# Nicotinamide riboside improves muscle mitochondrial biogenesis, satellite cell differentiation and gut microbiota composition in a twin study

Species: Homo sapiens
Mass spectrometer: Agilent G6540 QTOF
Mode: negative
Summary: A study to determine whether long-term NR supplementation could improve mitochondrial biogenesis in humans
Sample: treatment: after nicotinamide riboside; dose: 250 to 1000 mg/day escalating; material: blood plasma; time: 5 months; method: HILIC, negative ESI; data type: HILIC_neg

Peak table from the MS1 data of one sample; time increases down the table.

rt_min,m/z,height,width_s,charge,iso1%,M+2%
0.93,621.003,9.3e2,2,-,-,-
0.93,857.641,9.1e2,2,-,-,-
0.93,282.999,8.2e2,7,-,-,-
0.93,742.993,8.2e2,10,-,-,-
0.94,333.000,1.0e3,7,-,-,-
0.94,746.994,1.0e3,6,-,-,-
0.94,609.000,1.0e3,26,-,-,-
0.94,284.998,9.1e2,13,-,-,-
0.94,538.999,8.9e2,3,-,-,-
0.94,352.991,8.5e2,6,-,-,-
0.94,320.999,8.1e2,4,-,-,-
0.95,556.997,1.1e3,10,-,-,-
0.95,574.991,8.3e2,4,-,-,-
0.96,280.985,1.1e3,7,-,-,-
0.96,815.551,9.7e2,5,-,-,-
0.96,330.996,8.9e2,5,-,-,-
0.96,811.001,8.5e2,22,-,-,-
0.96,663.003,8.5e2,7,-,-,-
0.97,790.569,9.9e2,2,-,-,-
0.97,654.996,9.7e2,6,-,-,-
0.98,510.994,1.0e3,7,-,-,-
0.98,587.003,9.9e2,15,-,-,-
0.98,61.989,8.6e2,6,-,-,-
0.98,236.979,8.4e2,15,-,-,-
0.99,316.991,7.9e2,2,-,-,-
0.99,809.008,7.9e2,9,-,-,-
1.00,304.988,1.2e3,4,-,-,-
1.00,794.999,8.9e2,13,-,-,-
1.00,360.990,8.8e2,6,-,-,-
1.00,849.002,8.2e2,65,-,-,-
1.00,737.531,8.1e2,6,-,-,-
1.01,296.994,8.0e2,7,-,-,-
1.02,338.996,1.1e3,20,-,-,-
1.02,250.994,1.1e3,19,-,-,-
1.02,495.000,1.1e3,15,-,-,-
1.02,597.004,1.1e3,19,-,-,-
1.02,479.003,9.6e2,7,-,-,-
1.02,206.991,9.4e2,5,-,-,-
1.02,767.001,9.4e2,15,-,-,-
1.02,652.997,9.1e2,24,-,-,-
1.02,461.002,8.2e2,8,-,-,-
1.03,474.991,1.2e3,6,-,-,-
1.03,412.994,1.2e3,12,-,-,-
1.03,576.999,1.2e3,20,-,-,-
1.03,274.994,1.2e3,10,-,-,-
1.03,512.998,1.2e3,10,-,-,-
1.03,570.995,1.2e3,4,-,-,-
1.03,342.993,1.2e3,11,-,-,-
1.03,594.999,1.1e3,11,-,-,-
1.03,176.999,1.1e3,2,-,-,-
1.03,296.999,1.1e3,7,-,-,-
1.03,410.995,1.1e3,17,-,-,-
1.03,511.002,1.1e3,5,-,-,-
1.03,729.002,1.1e3,14,-,-,-
1.03,190.994,1.1e3,4,-,-,-
1.03,717.008,1.1e3,18,-,-,-
1.03,626.999,1.1e3,23,-,-,-
1.03,705.003,1.1e3,10,-,-,-
1.03,690.999,1.1e3,22,-,-,-
1.03,496.996,1.0e3,24,-,-,-
1.03,773.008,1.0e3,12,-,-,-
1.03,252.993,1.0e3,2,-,-,-
1.03,460.993,9.8e2,7,-,-,-
1.03,779.010,9.8e2,4,-,-,-
1.03,733.004,9.8e2,28,-,-,-
1.03,478.994,9.6e2,20,-,-,-
1.03,320.992,9.6e2,7,-,-,-
1.03,621.002,9.5e2,2,-,-,-
1.03,493.002,9.5e2,12,-,-,-
1.03,666.997,9.5e2,28,-,-,-
1.03,757.004,9.4e2,36,-,-,-
1.03,641.003,9.4e2,7,-,-,-
1.03,749.003,9.3e2,10,-,-,-
1.03,132.868,9.3e2,4,-,-,-
1.03,789.006,9.2e2,18,-,-,-
1.03,717.519,9.2e2,2,-,-,-
1.03,714.996,9.1e2,4,-,-,-
1.03,799.002,9.1e2,67,-,-,-
1.03,982.995,9.1e2,11,-,-,-
1.03,272.999,9.0e2,6,-,-,-
1.03,785.007,9.0e2,28,-,-,-
1.03,685.004,8.9e2,8,-,-,-
1.03,831.006,8.3e2,46,-,-,-
1.03,703.008,8.2e2,8,-,-,-
1.03,328.995,8.1e2,6,-,-,-
1.03,753.007,7.8e2,13,-,-,-
1.03,861.004,7.8e2,40,-,-,-
1.03,871.011,7.7e2,13,-,-,-
1.03,901.004,7.7e2,12,-,-,-
1.03,820.998,7.7e2,30,-,-,-
1.04,470.994,1.2e3,18,-,-,-
1.04,707.002,1.2e3,17,-,-,-
1.04,564.998,1.2e3,9,-,-,-
1.04,663.008,1.2e3,6,-,-,-
1.04,537.002,1.2e3,15,-,-,-
1.04,619.005,1.1e3,8,-,-,-
1.04,553.000,1.1e3,17,-,-,-
1.04,613.001,1.1e3,23,-,-,-
1.04,134.865,1.1e3,3,-,-,-
1.04,494.989,1.1e3,13,-,-,-
1.04,671.003,1.1e3,17,-,-,-
1.04,364.994,1.1e3,8,-,-,-
1.04,863.014,1.1e3,7,-,-,-
1.04,695.006,1.1e3,22,-,-,-
1.04,687.006,1.1e3,10,-,-,-
1.04,242.990,1.0e3,8,-,-,-
1.04,330.989,1.0e3,3,-,-,-
1.04,638.999,1.0e3,20,-,-,-
1.04,465.004,1.0e3,4,-,-,-
1.04,362.990,9.8e2,18,-,-,-
1.04,725.012,9.8e2,5,-,-,-
1.04,575.002,9.7e2,5,-,-,-
1.04,751.012,9.7e2,11,-,-,-
1.04,857.006,9.7e2,8,-,-,-
1.04,380.994,9.6e2,28,-,-,-
1.04,649.005,9.6e2,12,-,-,-
1.04,288.999,9.5e2,11,-,-,-
1.04,723.004,9.4e2,16,-,-,-
1.04,645.003,9.4e2,43,-,-,-
1.04,769.008,9.2e2,6,-,-,-
1.04,298.996,9.1e2,12,-,-,-
1.04,745.001,9.0e2,26,-,-,-
1.04,851.010,8.9e2,8,-,-,-
1.04,739.013,8.7e2,4,-,-,-
1.04,204.991,8.6e2,4,-,-,-
1.04,835.009,8.4e2,6,-,-,-
1.04,310.997,8.2e2,16,-,-,-
1.04,278.990,8.1e2,14,-,-,-
1.04,937.007,8.0e2,17,-,-,-
1.04,865.003,7.8e2,7,-,-,-
1.05,486.995,1.2e3,18,-,-,-
1.05,430.996,1.2e3,12,-,-,-
1.05,370.995,1.2e3,5,-,-,-
1.05,707.010,1.2e3,5,-,-,-
1.05,346.996,1.2e3,22,-,-,-
1.05,600.998,1.1e3,30,-,-,-
1.05,699.003,1.1e3,24,-,-,-
1.05,526.999,1.1e3,28,-,-,-
1.05,602.999,1.1e3,10,-,-,-
1.05,286.994,1.1e3,4,-,-,-
1.05,392.992,1.1e3,39,-,-,-
1.05,1033.992,1.0e3,9,-,-,-
1.05,829.003,9.7e2,5,-,-,-
1.05,348.996,9.6e2,7,-,-,-
1.05,761.009,9.5e2,21,-,-,-
1.05,672.998,9.4e2,13,-,-,-
1.05,591.002,9.4e2,15,-,-,-
1.05,697.003,9.2e2,46,-,-,-
1.05,250.990,8.9e2,13,-,-,-
1.05,709.000,8.7e2,23,-,-,-
1.05,959.014,8.6e2,17,1,57,-
1.05,725.001,8.5e2,19,-,-,-
1.05,683.006,8.2e2,7,-,-,-
1.05,947.009,8.1e2,27,-,-,-
1.06,648.996,1.1e3,7,-,-,-
1.06,521.000,9.9e2,9,-,-,-
1.06,606.994,9.5e2,6,-,-,-
1.06,797.003,8.7e2,26,-,-,-
1.07,498.995,1.2e3,12,-,-,-
1.07,354.994,1.0e3,17,-,-,-
1.07,633.005,1.0e3,28,-,-,-
1.07,895.006,8.2e2,27,-,-,-
1.07,765.003,8.0e2,26,-,-,-
1.08,468.990,1.0e3,7,-,-,-
1.08,238.995,8.5e2,17,-,-,-
1.09,603.005,1.2e3,5,-,-,-
1.09,426.986,1.2e3,10,-,-,-
1.09,580.999,1.0e3,39,-,-,-
1.09,889.014,8.2e2,17,-,-,-
1.10,340.996,1.1e3,6,-,-,-
1.10,678.992,9.8e2,4,-,-,-
1.10,759.004,7.8e2,9,-,-,-
1.12,532.994,8.4e2,9,-,-,-
1.12,682.996,7.7e2,7,-,-,-
1.14,670.997,8.1e2,7,-,-,-
1.15,524.992,9.9e2,5,-,-,-
1.15,256.989,9.9e2,4,-,-,-
1.15,524.334,9.8e2,3,-,-,-
1.15,370.995,9.1e2,3,-,-,-
1.15,404.999,8.9e2,9,-,-,-
1.15,647.010,8.8e2,4,-,-,-
1.16,601.004,1.0e3,6,-,-,-
1.16,413.001,9.4e2,9,-,-,-
1.16,662.998,9.1e2,9,-,-,-
1.16,739.001,9.0e2,12,-,-,-
1.16,519.003,8.6e2,6,-,-,-
1.16,829.008,8.1e2,10,-,-,-
1.16,910.998,7.9e2,3,-,-,-
1.16,791.012,7.7e2,3,-,-,-
1.17,338.995,1.1e3,8,-,-,-
1.17,634.333,1.1e3,4,-,-,-
1.17,460.994,1.1e3,30,-,-,-
1.17,621.001,1.0e3,45,-,-,-
1.17,288.996,8.1e2,9,-,-,-
1.17,716.998,7.7e2,13,-,-,-
1.18,514.998,9.7e2,6,-,-,-
1.18,496.999,9.7e2,25,-,-,-
1.18,787.003,7.8e2,7,-,-,-
1.19,648.998,9.3e2,9,-,-,-
1.20,294.989,1.1e3,4,-,-,-
